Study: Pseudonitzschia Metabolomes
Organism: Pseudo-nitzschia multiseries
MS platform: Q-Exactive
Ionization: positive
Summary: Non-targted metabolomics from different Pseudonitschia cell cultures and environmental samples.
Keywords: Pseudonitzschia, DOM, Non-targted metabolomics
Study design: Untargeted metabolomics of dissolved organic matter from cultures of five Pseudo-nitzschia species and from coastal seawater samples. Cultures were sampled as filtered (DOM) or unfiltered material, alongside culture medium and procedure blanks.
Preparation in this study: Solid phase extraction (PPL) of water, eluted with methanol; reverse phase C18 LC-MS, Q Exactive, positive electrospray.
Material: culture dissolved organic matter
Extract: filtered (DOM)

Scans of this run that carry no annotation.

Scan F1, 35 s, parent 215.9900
157.026 : 11
192.978 : 100
210.988 : 20

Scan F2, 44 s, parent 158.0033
78.997 : 7
84.960 : 10
97.008 : 43
106.992 : 36
125.003 : 100

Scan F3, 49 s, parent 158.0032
78.997 : 6
97.008 : 43
106.992 : 37
125.003 : 100

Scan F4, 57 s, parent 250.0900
148.062 : 15
186.078 : 5
204.086 : 5
220.128 : 15
222.144 : 6
232.083 : 100

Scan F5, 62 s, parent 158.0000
78.997 : 6
97.008 : 43
106.992 : 36
125.003 : 100

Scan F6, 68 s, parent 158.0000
78.997 : 7
97.008 : 43
106.992 : 36
125.003 : 100

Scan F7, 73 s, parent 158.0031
78.997 : 7
97.008 : 44
106.992 : 37
125.003 : 100

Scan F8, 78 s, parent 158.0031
78.997 : 6
97.008 : 42
106.992 : 36
125.003 : 100

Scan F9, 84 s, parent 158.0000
78.997 : 6
97.008 : 44
106.992 : 36
125.003 : 100

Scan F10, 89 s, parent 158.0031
78.997 : 7
97.008 : 43
106.992 : 35
125.003 : 100

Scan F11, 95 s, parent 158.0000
78.997 : 6
97.008 : 42
106.992 : 37
125.003 : 100

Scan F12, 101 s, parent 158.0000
78.997 : 7
97.008 : 43
106.992 : 37
125.003 : 100

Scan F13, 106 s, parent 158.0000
78.997 : 7
97.008 : 42
106.992 : 37
125.003 : 100

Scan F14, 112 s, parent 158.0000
78.997 : 7
97.008 : 43
106.992 : 37
125.003 : 100

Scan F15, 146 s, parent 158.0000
78.997 : 6
97.008 : 43
106.992 : 35
125.003 : 100

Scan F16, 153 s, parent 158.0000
78.997 : 6
97.008 : 43
106.992 : 40
125.003 : 100

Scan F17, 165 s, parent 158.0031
78.997 : 7
97.008 : 44
106.992 : 36
125.003 : 100

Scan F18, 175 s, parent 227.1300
100.112 : 46
151.073 : 100
165.089 : 73
195.099 : 12
197.115 : 6
209.165 : 16

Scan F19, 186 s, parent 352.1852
266.184 : 100
308.194 : 60

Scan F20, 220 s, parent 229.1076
91.054 : 8
95.049 : 9
95.086 : 8
100.112 : 13
105.070 : 67
109.065 : 15
111.044 : 8
123.081 : 30
133.065 : 33
135.080 : 10
147.081 : 8
151.076 : 68
152.071 : 9
161.060 : 16
165.091 : 42
169.086 : 27
179.071 : 19
183.102 : 7
193.086 : 17
197.081 : 15
211.097 : 18
229.105 : 100

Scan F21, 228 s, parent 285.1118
158.049 : 6
174.044 : 9
176.060 : 42
194.070 : 11
230.107 : 10
239.108 : 7
257.117 : 100
275.128 : 93
280.132 : 4
285.111 : 34

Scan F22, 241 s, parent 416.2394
89.060 : 30
100.112 : 23
103.039 : 10
110.060 : 11
117.055 : 24
118.050 : 17
122.072 : 10
126.091 : 41
130.050 : 16
133.086 : 25
142.123 : 18
168.102 : 14
182.081 : 46
200.092 : 21
200.128 : 100
210.149 : 17
217.155 : 60
295.167 : 13
316.223 : 16
327.192 : 74
398.229 : 29
416.242 : 53

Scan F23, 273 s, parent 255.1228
107.086 : 17
109.065 : 33
111.044 : 16
121.101 : 20
123.081 : 45
135.081 : 21
139.112 : 39
149.096 : 47
151.076 : 26
159.081 : 25
161.060 : 16
163.076 : 16
167.107 : 21
173.096 : 32
177.091 : 62
191.107 : 100
195.102 : 34
201.091 : 50
209.118 : 49
219.102 : 69
237.112 : 56
255.121 : 53

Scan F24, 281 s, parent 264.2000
91.054 : 100
129.091 : 6
172.133 : 56

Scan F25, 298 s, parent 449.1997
95.049 : 2
122.071 : 2
349.182 : 3
385.165 : 3
391.194 : 36
431.174 : 4
449.196 : 100

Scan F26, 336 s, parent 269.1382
105.070 : 7
107.086 : 8
119.086 : 9
121.065 : 11
123.081 : 7
147.117 : 14
149.060 : 19
159.117 : 6
161.133 : 9
165.091 : 9
167.071 : 7
177.055 : 10
187.112 : 14
191.107 : 8
195.065 : 14
205.123 : 12
205.159 : 13
213.076 : 13
233.118 : 9
233.154 : 8
251.128 : 33
269.136 : 100

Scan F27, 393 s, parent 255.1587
87.044 : 9
91.054 : 100
93.070 : 4
107.086 : 4
113.060 : 5
121.101 : 5
123.081 : 5
131.086 : 4
133.101 : 5
135.081 : 5
149.097 : 5
159.117 : 5
177.128 : 5
191.143 : 11
195.102 : 6
195.151 : 6
209.154 : 5
219.139 : 4
237.149 : 11
255.157 : 58

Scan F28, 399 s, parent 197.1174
93.070 : 28
95.049 : 21
95.086 : 27
99.044 : 34
105.070 : 16
107.086 : 21
109.101 : 53
119.086 : 48
123.044 : 61
123.081 : 30
133.101 : 29
135.117 : 23
137.060 : 18
137.096 : 73
139.076 : 19
151.112 : 26
161.096 : 21
165.091 : 29
169.122 : 24
179.023 : 25
179.107 : 100
197.115 : 53

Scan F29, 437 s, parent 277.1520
133.065 : 7
230.957 : 3
231.061 : 4
250.142 : 78
254.077 : 11
259.132 : 4
277.153 : 100

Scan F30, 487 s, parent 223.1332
93.070 : 30
99.044 : 31
107.086 : 57
111.080 : 56
119.086 : 34
121.101 : 43
135.081 : 29
135.117 : 39
139.076 : 70
145.102 : 39
149.024 : 42
149.096 : 49
149.133 : 28
159.117 : 40
163.112 : 85
176.981 : 45
177.127 : 43
191.107 : 43
199.997 : 44
205.122 : 40
205.159 : 41
223.131 : 100

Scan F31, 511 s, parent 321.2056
81.070 : 11
91.054 : 13
105.070 : 11
117.070 : 12
119.086 : 14
121.101 : 12
123.081 : 23
129.070 : 11
131.086 : 29
133.101 : 14
143.086 : 15
145.101 : 50
155.086 : 11
169.102 : 19
183.117 : 15
185.132 : 11
187.148 : 19
201.163 : 14
211.149 : 43
229.159 : 38
303.195 : 11
321.204 : 100

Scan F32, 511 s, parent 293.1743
95.086 : 10
109.065 : 9
121.102 : 13
123.080 : 26
133.101 : 9
135.081 : 11
137.096 : 11
145.101 : 10
147.117 : 10
149.097 : 13
159.117 : 9
167.108 : 13
173.133 : 9
175.112 : 13
209.118 : 9
219.138 : 20
233.117 : 8
247.169 : 9
265.180 : 23
275.165 : 11
275.200 : 16
293.173 : 100

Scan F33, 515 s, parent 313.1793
79.054 : 45
81.070 : 56
91.054 : 64
93.070 : 100
105.070 : 75
117.070 : 35
119.086 : 46
129.070 : 46
131.086 : 95
133.101 : 54
143.086 : 45
145.101 : 32
155.085 : 47
157.101 : 55
167.070 : 45
169.101 : 86
181.101 : 34
183.117 : 60
207.117 : 43
249.164 : 86
295.169 : 67
313.178 : 87

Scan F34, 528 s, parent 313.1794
81.070 : 52
83.086 : 48
91.054 : 54
93.070 : 100
105.070 : 54
107.086 : 47
119.085 : 59
121.101 : 42
123.081 : 38
129.070 : 41
131.086 : 84
133.101 : 59
143.086 : 39
157.101 : 40
159.117 : 38
167.070 : 38
169.101 : 61
183.117 : 51
249.163 : 57
267.197 : 43
295.168 : 56
313.178 : 91

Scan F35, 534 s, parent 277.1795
81.070 : 7
93.070 : 5
95.086 : 4
107.085 : 3
111.044 : 4
119.086 : 4
121.101 : 4
123.081 : 7
131.086 : 3
133.102 : 4
137.060 : 30
147.117 : 3
159.117 : 4
161.097 : 4
171.138 : 4
212.946 : 4
217.123 : 4
230.957 : 5
231.139 : 3
231.175 : 4
259.169 : 4
277.177 : 100

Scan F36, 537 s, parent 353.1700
123.080 : 2
130.010 : 3
149.024 : 3
186.008 : 13
195.013 : 39
204.018 : 4
209.028 : 4
214.039 : 6
223.044 : 21
242.070 : 3
251.076 : 13
269.033 : 2
353.173 : 100

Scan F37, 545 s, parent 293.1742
93.070 : 6
95.086 : 7
107.086 : 10
109.101 : 8
119.086 : 6
121.102 : 8
123.080 : 15
133.101 : 7
135.117 : 10
147.117 : 5
149.096 : 8
159.117 : 8
163.111 : 6
191.107 : 7
201.164 : 8
229.159 : 13
233.190 : 7
247.169 : 12
257.154 : 6
275.164 : 14
275.201 : 9
293.173 : 100

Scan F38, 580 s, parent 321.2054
81.070 : 7
91.054 : 6
95.086 : 7
105.070 : 7
107.086 : 9
109.101 : 8
117.070 : 7
119.086 : 9
121.101 : 8
131.086 : 15
133.101 : 9
143.086 : 6
145.101 : 27
147.117 : 7
169.101 : 9
185.133 : 6
187.148 : 11
201.164 : 10
211.148 : 15
229.159 : 17
303.195 : 6
321.204 : 100

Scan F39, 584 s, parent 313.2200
81.070 : 38
91.054 : 34
93.070 : 42
95.086 : 50
109.101 : 61
117.070 : 32
119.086 : 35
121.101 : 51
129.070 : 42
131.086 : 39
143.086 : 51
157.101 : 42
169.101 : 39
171.117 : 41
185.133 : 32
197.133 : 35
239.127 : 56
239.179 : 32
263.180 : 59
268.263 : 41
281.190 : 67
313.216 : 100

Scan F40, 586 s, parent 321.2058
81.070 : 18
95.086 : 21
105.070 : 17
107.086 : 16
117.070 : 17
119.086 : 21
121.101 : 17
123.081 : 28
129.070 : 15
131.086 : 44
133.101 : 24
143.086 : 19
145.101 : 87
159.117 : 17
169.101 : 27
183.117 : 20
185.133 : 23
187.148 : 32
201.164 : 29
211.149 : 56
229.159 : 64
321.204 : 100

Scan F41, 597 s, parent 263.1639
93.070 : 22
95.086 : 25
107.086 : 24
109.101 : 23
119.086 : 23
121.101 : 25
123.080 : 27
123.117 : 19
133.101 : 30
135.117 : 19
145.102 : 20
147.081 : 18
147.117 : 23
157.101 : 19
171.117 : 21
185.133 : 24
189.127 : 38
203.143 : 49
207.102 : 30
231.138 : 35
245.154 : 18
263.162 : 100

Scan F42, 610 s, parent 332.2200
194.118 : 7
220.097 : 4
269.175 : 9
276.159 : 100
296.331 : 51

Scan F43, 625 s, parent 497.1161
123.081 : 4
179.107 : 4
195.150 : 9
206.118 : 5
223.145 : 7
241.155 : 9
283.166 : 8
307.201 : 24
325.176 : 6
325.213 : 14
355.189 : 10
361.176 : 7
369.204 : 100
437.342 : 10
497.121 : 8

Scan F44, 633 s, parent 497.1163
223.145 : 7
241.155 : 5
265.155 : 9
277.180 : 7
283.165 : 18
304.191 : 8
322.201 : 5
325.177 : 13
369.204 : 100
415.245 : 5
437.298 : 13

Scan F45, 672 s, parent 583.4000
223.145 : 8
224.148 : 9
232.134 : 9
242.118 : 8
260.129 : 28
278.139 : 33
307.202 : 4
308.205 : 15
309.207 : 9
313.165 : 4
325.214 : 8
326.216 : 13
327.217 : 15
334.201 : 7
367.223 : 8
368.227 : 15
369.229 : 12
410.273 : 9
411.277 : 11
499.365 : 8
523.402 : 26
583.395 : 100

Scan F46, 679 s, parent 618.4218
175.076 : 21
193.086 : 44
217.088 : 16
217.122 : 31
221.081 : 60
239.092 : 100
245.117 : 22
257.102 : 74
267.086 : 16
277.143 : 49
285.096 : 20
295.153 : 23
299.112 : 18
305.139 : 38
313.165 : 44
319.154 : 33
323.150 : 21
337.165 : 35
355.177 : 28
379.211 : 22
383.171 : 20
393.229 : 18

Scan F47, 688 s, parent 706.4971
327.078 : 17
383.142 : 36
439.204 : 64
495.267 : 100
551.329 : 52
607.393 : 52
663.455 : 34

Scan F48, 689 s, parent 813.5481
241.159 : 7
259.170 : 7
268.169 : 9
286.180 : 30
287.164 : 11
296.164 : 12
305.175 : 7
314.175 : 29
332.186 : 62
333.171 : 6
342.171 : 7
350.198 : 20
360.181 : 10
378.193 : 11
392.208 : 100
410.218 : 58
420.203 : 5
452.229 : 11
736.519 : 5

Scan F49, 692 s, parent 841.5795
296.164 : 17
314.173 : 20
324.159 : 16
332.186 : 10
342.171 : 21
352.155 : 5
360.181 : 13
370.166 : 17
378.191 : 5
388.177 : 36
406.187 : 100
462.249 : 14

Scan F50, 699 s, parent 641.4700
171.065 : 8
189.128 : 7
205.170 : 8
207.138 : 10
216.139 : 22
217.123 : 5
218.154 : 5
234.149 : 26
235.133 : 16
244.133 : 11
253.144 : 10
262.144 : 22
280.154 : 100
289.192 : 4
293.173 : 9
298.165 : 78
317.186 : 11
335.197 : 18
340.176 : 7
365.195 : 5
410.291 : 12
477.319 : 65

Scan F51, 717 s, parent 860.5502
268.170 : 7
269.152 : 3
270.185 : 2
286.181 : 9
287.163 : 3
296.164 : 11
298.181 : 2
314.175 : 21
315.160 : 2
324.160 : 5
332.186 : 14
342.171 : 10
360.181 : 10
370.166 : 2
378.192 : 9
420.202 : 2
516.260 : 3
628.384 : 5
688.403 : 4
740.512 : 5
800.531 : 14
860.551 : 100

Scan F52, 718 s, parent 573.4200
219.111 : 3
220.096 : 2
247.106 : 18
248.090 : 7
265.116 : 1
331.163 : 1
331.236 : 9
332.220 : 1
349.174 : 2
359.231 : 6
360.215 : 2
377.242 : 2
461.300 : 13
573.425 : 100

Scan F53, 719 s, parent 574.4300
219.111 : 1
220.096 : 1
241.070 : 1
247.105 : 10
248.089 : 4
248.111 : 6
249.094 : 3
287.825 : 1
331.235 : 3
332.166 : 1
332.240 : 5
349.175 : 1
356.113 : 1
359.232 : 3
360.234 : 5
361.215 : 1
461.299 : 3
462.302 : 11
502.161 : 1
527.448 : 1
553.366 : 1
574.422 : 100

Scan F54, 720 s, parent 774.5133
233.154 : 2
242.154 : 6
244.170 : 2
260.165 : 12
261.149 : 2
270.149 : 8
288.159 : 14
298.143 : 2
306.170 : 7
316.155 : 5
334.165 : 13
352.176 : 3
430.221 : 3
490.242 : 4
519.292 : 2
542.346 : 2
602.367 : 7
654.468 : 2
658.428 : 2
662.386 : 3
714.493 : 16
774.514 : 100

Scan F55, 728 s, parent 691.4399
159.080 : 4
161.096 : 5
177.091 : 4
187.075 : 7
189.091 : 5
205.086 : 24
215.071 : 2
223.096 : 5
233.081 : 13
251.092 : 36
269.103 : 16
325.164 : 5
519.291 : 5
579.307 : 3
631.415 : 9
691.438 : 100

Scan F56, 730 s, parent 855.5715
105.056 : 6
171.066 : 7
226.952 : 9
237.110 : 6
293.173 : 9
323.211 : 12
332.183 : 8
341.222 : 22
351.210 : 7
369.218 : 33
387.229 : 29
388.247 : 7
397.214 : 6
415.225 : 38
421.258 : 32
433.235 : 31
477.321 : 19
516.329 : 7
572.394 : 18
683.428 : 6
691.440 : 25
855.572 : 100

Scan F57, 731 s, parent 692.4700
80.948 : 4
90.977 : 7
158.964 : 8
187.076 : 4
205.087 : 5
210.077 : 6
216.923 : 11
226.953 : 13
233.081 : 4
251.092 : 8
252.095 : 4
269.102 : 10
270.106 : 7
312.145 : 4
352.898 : 4
402.264 : 4
424.272 : 4
498.344 : 7
580.341 : 5
610.471 : 12
632.449 : 30
692.466 : 100

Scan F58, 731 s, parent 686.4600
91.058 : 4
117.091 : 2
187.076 : 5
205.086 : 11
223.097 : 7
233.082 : 10
242.117 : 4
244.133 : 2
246.113 : 2
251.091 : 19
260.128 : 4
269.102 : 37
278.138 : 3
288.123 : 11
306.134 : 6
325.165 : 9
402.190 : 4
462.213 : 4
514.314 : 6
574.338 : 9
626.443 : 8
686.462 : 100

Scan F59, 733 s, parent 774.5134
242.154 : 13
243.138 : 2
244.170 : 2
260.165 : 7
261.149 : 3
270.149 : 15
288.159 : 16
298.143 : 3
302.137 : 3
306.170 : 3
316.155 : 11
334.165 : 13
352.175 : 7
374.932 : 2
418.806 : 2
421.257 : 2
429.169 : 2
430.220 : 3
602.364 : 6
654.469 : 3
714.491 : 16
774.513 : 100

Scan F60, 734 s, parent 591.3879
121.064 : 3
137.059 : 3
165.054 : 4
183.064 : 4
193.051 : 6
207.135 : 1
211.061 : 21
307.111 : 1
418.227 : 3
419.241 : 10
474.290 : 4
475.300 : 3
479.262 : 6
531.367 : 25
559.394 : 1
591.391 : 100
